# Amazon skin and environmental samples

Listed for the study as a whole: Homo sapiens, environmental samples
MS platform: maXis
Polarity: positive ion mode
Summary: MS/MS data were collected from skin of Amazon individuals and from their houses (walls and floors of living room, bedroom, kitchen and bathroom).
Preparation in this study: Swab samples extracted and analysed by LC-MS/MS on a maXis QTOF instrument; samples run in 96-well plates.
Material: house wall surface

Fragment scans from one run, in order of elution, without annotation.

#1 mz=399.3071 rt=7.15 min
109.105 7
110.109 7
132.064 6
137.128 7
144.070 8
147.081 7
159.116 6
160.120 8
173.013 8
189.110 8
241.195 6
247.163 7
328.728 8
344.270 6
381.285 7
397.221 10
397.281 15
399.305 100

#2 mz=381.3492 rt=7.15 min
96.091 19
107.093 18
109.106 23
145.100 22
173.131 16
179.202 16
185.129 17
194.120 26
219.218 17
221.132 16
255.220 29
261.257 26
289.147 18
341.825 19
345.285 17
363.312 22
364.310 23
381.349 100

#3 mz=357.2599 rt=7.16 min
83.082 9
99.090 9
116.075 9
119.073 8
141.124 8
165.167 12
170.166 11
179.170 9
183.098 13
248.869 8
266.194 9
271.278 8
319.089 8
321.180 9
341.196 8
355.226 9
355.280 64
357.261 100

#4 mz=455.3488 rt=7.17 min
93.071 24
135.117 25
161.128 33
187.155 21
189.165 22
199.147 21
207.172 61
229.160 87
233.153 66
245.182 23
281.180 21
283.206 28
437.340 46
438.304 21
439.328 28
439.353 29
453.332 22
455.350 100

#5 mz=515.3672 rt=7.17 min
101.059 8
111.048 6
117.091 13
133.087 9
157.106 11
195.140 6
233.180 6
244.167 7
358.249 6
399.291 7
403.245 7
447.292 6
478.338 8
496.417 6
511.674 6
512.358 7
513.353 34
515.370 100

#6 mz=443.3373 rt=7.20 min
107.091 9
109.098 14
120.087 9
135.116 12
163.076 9
168.142 18
175.150 13
183.120 9
189.161 10
213.165 11
263.233 11
409.346 12
425.343 16
425.372 17
427.371 16
441.338 11
441.345 22
443.334 100

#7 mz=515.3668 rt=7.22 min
117.090 16
133.096 8
150.122 7
175.130 8
189.168 7
206.150 8
211.160 8
273.184 13
274.171 8
340.291 7
359.202 9
389.253 13
399.282 9
415.266 9
447.296 8
505.325 9
513.350 56
515.368 100

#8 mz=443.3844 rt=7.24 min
95.085 44
111.115 34
119.081 31
121.099 36
133.097 30
145.120 65
161.131 32
175.145 51
187.145 38
191.182 66
203.178 35
217.196 30
424.321 35
425.335 37
425.363 79
426.387 47
441.345 40
443.385 100

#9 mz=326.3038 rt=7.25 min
95.085 52
97.101 30
109.099 46
111.081 30
143.075 31
155.110 37
161.137 41
182.165 32
189.127 31
193.201 31
207.198 55
224.209 30
273.128 32
307.266 100
308.255 44
309.289 43
310.668 32
326.301 67

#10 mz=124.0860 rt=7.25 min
83.057 9
91.032 10
97.064 9
107.062 8
122.106 7
124.085 100

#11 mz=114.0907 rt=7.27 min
97.055 21
114.091 100

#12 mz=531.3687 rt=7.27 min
108.091 7
165.096 7
201.159 8
225.162 8
251.133 8
303.201 8
332.299 7
359.240 10
363.212 8
377.236 9
380.200 7
387.240 13
423.330 9
446.298 8
513.367 9
514.355 9
529.347 58
531.367 100

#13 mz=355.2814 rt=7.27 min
81.072 10
100.076 17
121.075 14
203.101 11
210.225 11
229.160 11
235.252 10
261.222 11
266.165 15
267.161 10
319.259 10
331.301 19
335.296 18
337.314 13
353.198 12
353.277 11
353.385 11
355.281 100

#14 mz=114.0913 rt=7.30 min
79.007 13
114.091 100

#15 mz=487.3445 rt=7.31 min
133.089 23
147.086 25
165.088 27
172.091 21
173.131 28
190.165 22
193.126 22
203.179 24
215.184 35
276.173 21
285.221 31
397.299 33
425.311 28
443.766 22
469.332 100
470.326 49
485.099 38
485.325 95

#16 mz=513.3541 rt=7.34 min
94.068 10
109.098 11
157.103 10
177.122 11
183.087 12
267.162 20
299.175 10
357.246 11
357.280 10
397.267 31
413.276 15
439.286 12
455.313 18
456.318 12
494.373 11
511.339 14
511.356 17
513.354 100

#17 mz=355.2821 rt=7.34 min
85.102 18
95.084 17
97.100 24
101.038 16
101.060 15
123.121 16
177.159 18
231.137 22
245.226 15
290.305 17
317.295 16
331.307 37
337.295 15
338.348 22
343.176 19
353.166 16
353.295 24
355.281 100

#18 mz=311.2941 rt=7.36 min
85.101 99
95.086 100
97.063 63
97.103 70
105.070 62
115.071 79
119.085 71
153.134 56
163.150 59
171.141 56
185.148 54
185.785 53
189.130 55
209.155 56
228.204 54
275.267 76
293.287 100
309.206 62

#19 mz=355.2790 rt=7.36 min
95.084 11
107.087 15
109.104 13
124.118 10
127.112 12
139.005 10
145.106 11
203.186 10
237.107 12
245.083 14
275.275 12
312.740 12
322.268 12
325.224 10
335.296 15
336.290 12
337.281 18
355.284 100

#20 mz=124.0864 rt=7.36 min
88.025 8
124.087 100

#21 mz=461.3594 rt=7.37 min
91.052 46
113.060 39
153.092 100
173.126 43
177.165 48
201.165 39
265.151 43
359.289 40
415.358 78
416.359 40
423.363 47
428.316 59
443.338 48
444.361 49
459.313 45
459.355 45
459.386 48
461.356 66

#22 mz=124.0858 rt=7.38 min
83.059 5
91.031 8
124.086 100

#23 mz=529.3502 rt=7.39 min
99.080 40
108.085 27
137.110 40
215.123 26
233.112 31
233.171 34
249.145 34
369.295 30
392.345 26
492.371 48
509.372 28
513.328 28
526.336 51
526.841 34
526.852 51
527.337 100
527.409 46
527.553 29

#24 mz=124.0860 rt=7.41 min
80.016 11
96.890 13
100.031 12
107.057 8
107.078 10
109.037 15
124.087 100

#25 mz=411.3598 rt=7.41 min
89.061 31
105.070 39
137.133 38
157.101 48
159.112 71
171.130 47
173.138 45
177.077 33
191.146 34
215.190 34
229.106 35
282.051 35
318.213 37
393.224 39
393.356 39
395.330 55
395.369 100
411.359 70

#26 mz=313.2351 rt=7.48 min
95.089 8
97.069 12
109.096 9
127.079 11
133.094 10
143.103 8
158.106 10
211.164 11
213.191 11
250.148 11
266.172 11
269.213 10
270.186 9
275.206 11
277.155 9
294.286 13
295.182 10
313.235 100

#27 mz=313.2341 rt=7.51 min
112.990 8
123.081 10
141.092 9
173.136 9
175.114 10
183.174 9
185.111 13
219.177 11
238.091 10
255.220 9
277.208 15
279.181 12
288.165 9
295.203 10
295.295 8
297.209 9
311.209 11
313.236 100

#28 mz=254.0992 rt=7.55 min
87.046 27
123.077 42
139.075 36
143.101 35
150.091 36
164.973 27
172.094 100
173.098 48
185.145 34
186.110 37
194.085 60
195.101 25
213.107 42
219.127 27
219.209 45
237.146 25
237.211 41
251.164 54

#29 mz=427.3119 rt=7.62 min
121.103 17
173.097 12
187.108 12
241.200 14
243.187 13
287.201 14
339.262 18
340.269 17
341.256 14
381.319 21
382.314 16
409.344 16
411.361 18
412.322 13
412.362 12
425.297 19
425.340 19
427.309 100

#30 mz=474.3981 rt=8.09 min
89.075 13
133.109 9
155.124 9
177.141 7
188.134 11
298.226 10
309.330 7
313.326 13
341.341 6
351.767 6
455.443 6
456.459 6
457.452 8
463.396 7
464.411 8
471.925 7
472.440 9
474.396 100

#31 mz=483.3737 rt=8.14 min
121.099 5
125.096 5
126.099 9
127.099 5
165.170 5
229.199 5
339.250 5
340.287 5
370.737 5
378.301 6
407.330 5
432.357 5
445.372 7
452.822 6
464.414 5
481.263 7
481.361 23
483.377 100

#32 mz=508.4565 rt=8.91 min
89.058 12
98.103 7
117.091 9
133.085 35
136.116 7
168.996 6
177.110 18
188.098 8
195.124 7
223.133 7
239.145 27
298.340 5
491.432 100
492.435 40
493.431 12
505.376 9
506.393 6
508.458 27

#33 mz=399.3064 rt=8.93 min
127.112 6
167.089 5
168.103 6
172.107 7
186.110 6
190.996 5
199.075 6
279.277 5
292.922 8
318.308 4
339.308 5
357.148 6
361.228 5
379.357 4
382.340 5
397.350 6
397.786 6
399.307 100

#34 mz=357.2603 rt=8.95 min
107.069 4
113.024 6
161.092 7
172.104 5
209.155 4
227.127 4
256.056 4
273.138 4
282.098 5
313.204 6
314.148 4
314.180 7
317.111 4
338.350 4
339.349 5
340.342 4
355.284 48
357.262 100

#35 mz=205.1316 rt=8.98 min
81.049 10
87.045 7
101.056 17
102.063 9
122.064 5
130.089 13
145.108 8
147.120 7
149.028 9
149.094 10
158.075 9
162.106 11
164.078 9
165.068 5
178.122 15
188.087 6
196.133 7
205.129 100

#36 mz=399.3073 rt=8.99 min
101.093 5
127.112 6
173.073 6
191.186 6
199.073 5
200.081 5
215.172 5
217.080 6
242.045 5
242.729 5
254.106 5
342.197 7
368.703 6
374.690 6
380.318 6
397.295 6
397.351 5
399.307 100

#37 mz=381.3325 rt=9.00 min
119.951 11
133.082 13
151.118 12
161.127 11
181.115 11
191.147 15
192.179 12
196.085 12
223.121 13
271.095 14
332.212 12
335.190 10
363.210 10
363.318 13
379.215 12
379.241 13
379.309 24
381.336 100

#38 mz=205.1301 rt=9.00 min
87.039 13
92.046 12
101.061 11
105.070 9
121.080 9
130.082 15
144.101 14
148.090 16
158.073 12
162.108 13
163.094 11
166.099 10
178.114 12
187.101 12
188.128 10
189.083 15
200.990 10
205.132 100

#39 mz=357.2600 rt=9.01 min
97.100 3
127.075 3
173.086 4
179.138 4
217.978 3
238.118 4
241.146 3
279.121 3
311.166 4
312.230 4
313.161 4
328.191 3
332.299 4
339.195 3
355.178 4
355.280 21
355.759 3
357.260 100

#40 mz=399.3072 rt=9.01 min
81.069 4
93.074 5
111.116 4
119.085 5
161.074 5
162.136 5
187.144 4
209.126 4
239.230 4
241.195 5
257.062 4
265.170 4
268.121 4
272.058 4
299.165 5
313.295 5
397.366 5
399.307 100

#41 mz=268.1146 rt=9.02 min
86.064 6
97.104 7
101.060 14
111.041 7
169.056 6
172.095 35
173.101 7
186.113 43
187.117 12
192.146 6
194.069 7
208.092 7
209.091 9
225.142 7
227.067 7
244.884 11
249.150 18
268.118 100

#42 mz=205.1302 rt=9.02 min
86.059 21
101.061 36
121.078 16
131.088 20
137.987 21
144.103 12
148.087 18
162.131 18
163.089 13
164.101 15
165.108 17
166.093 14
178.123 16
179.124 19
189.102 36
193.070 23
205.128 100

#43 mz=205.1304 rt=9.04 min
87.045 13
101.059 17
102.063 12
130.089 13
144.103 23
158.086 12
159.090 15
160.117 9
162.090 11
165.111 12
165.134 16
170.032 15
174.108 8
176.097 13
178.083 13
178.123 11
190.107 20
205.132 100

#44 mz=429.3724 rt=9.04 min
93.075 18
113.096 16
142.111 17
149.136 23
155.086 16
159.115 16
175.104 27
205.198 31
235.216 18
295.275 16
395.379 17
410.353 33
411.362 19
414.388 24
427.324 40
427.362 37
427.389 33
429.369 100

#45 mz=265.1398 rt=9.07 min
98.980 17
99.043 5
136.088 20
155.143 18
165.117 14
192.138 14
194.873 22
206.118 16
206.156 7
207.121 18
211.141 17
223.127 23
247.123 18
247.242 18
249.148 14
265.140 100

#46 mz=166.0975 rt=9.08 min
84.042 15
107.074 4
111.061 17
123.097 15
124.087 70
125.069 16
125.083 20
125.101 19
127.077 21
148.084 12
149.073 17
151.047 17
166.099 100

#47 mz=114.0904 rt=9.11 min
111.014 16
114.090 100

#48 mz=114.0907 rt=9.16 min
111.012 11
114.091 100

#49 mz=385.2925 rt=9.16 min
109.067 11
169.097 10
172.091 8
192.061 9
237.741 8
247.126 7
289.219 10
307.161 8
309.192 9
324.250 9
347.128 10
365.181 10
367.247 12
383.196 10
383.240 7
383.275 24
383.392 10
385.291 100

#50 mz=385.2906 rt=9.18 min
195.082 8
198.918 15
201.100 11
237.156 9
249.193 8
261.020 9
267.164 8
269.242 9
273.192 10
285.139 10
338.189 11
338.354 8
367.330 8
383.204 11
383.264 14
383.319 8
383.442 9
385.291 100

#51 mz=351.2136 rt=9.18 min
89.059 11
107.074 13
133.085 13
151.095 12
177.111 10
193.118 10
200.115 15
217.078 9
230.145 12
266.139 11
280.142 11
333.173 10
333.238 11
333.295 26
335.270 20
335.285 21
349.198 19
351.213 100

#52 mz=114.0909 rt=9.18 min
96.078 12
114.092 100

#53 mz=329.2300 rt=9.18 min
86.096 10
127.124 12
145.986 10
155.108 14
173.120 11
177.156 10
186.088 10
193.156 10
194.868 11
260.103 9
265.251 10
266.253 10
272.144 11
275.212 12
276.209 9
289.110 11
327.180 10
329.230 100

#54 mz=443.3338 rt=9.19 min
87.043 13
111.113 11
127.072 11
221.201 12
229.193 13
231.175 11
252.130 27
259.244 14
268.112 14
276.222 11
301.290 11
325.159 13
353.173 11
389.719 11
427.254 12
441.289 30
441.356 12
443.333 100

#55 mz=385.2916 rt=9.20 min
148.117 10
177.056 11
202.046 7
233.089 11
270.199 14
282.212 9
301.124 8
316.184 8
319.153 8
319.182 10
320.262 9
323.165 13
331.238 8
351.259 10
383.205 11
383.267 8
383.305 13
385.290 100

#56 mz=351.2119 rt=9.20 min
97.096 7
133.083 7
140.111 8
151.097 9
195.117 8
217.072 9
230.139 7
237.110 8
249.139 6
268.199 9
283.148 6
334.212 8
335.274 8
336.288 10
349.158 9
349.196 16
349.253 10
351.212 100

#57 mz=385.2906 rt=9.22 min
135.109 16
164.089 14
173.000 16
175.014 13
186.080 18
187.139 15
216.967 15
285.233 15
315.188 13
317.209 17
338.331 14
351.229 13
368.291 13
383.195 19
383.288 22
383.317 18
383.337 13
385.289 100

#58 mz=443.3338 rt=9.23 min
97.065 12
202.102 15
228.042 14
243.095 11
271.151 11
275.084 12
351.181 11
352.680 12
369.207 12
373.168 14
397.299 11
413.393 12
415.226 13
419.157 13
427.382 14
441.303 38
441.403 11
443.335 100

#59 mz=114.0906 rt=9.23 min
100.011 25
114.091 100

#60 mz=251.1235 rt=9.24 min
116.056 14
125.032 14
150.101 16
167.084 10
168.142 15
169.118 11
172.099 18
205.155 9
210.085 14
232.074 20
233.147 18
234.127 18
249.099 7
251.126 100
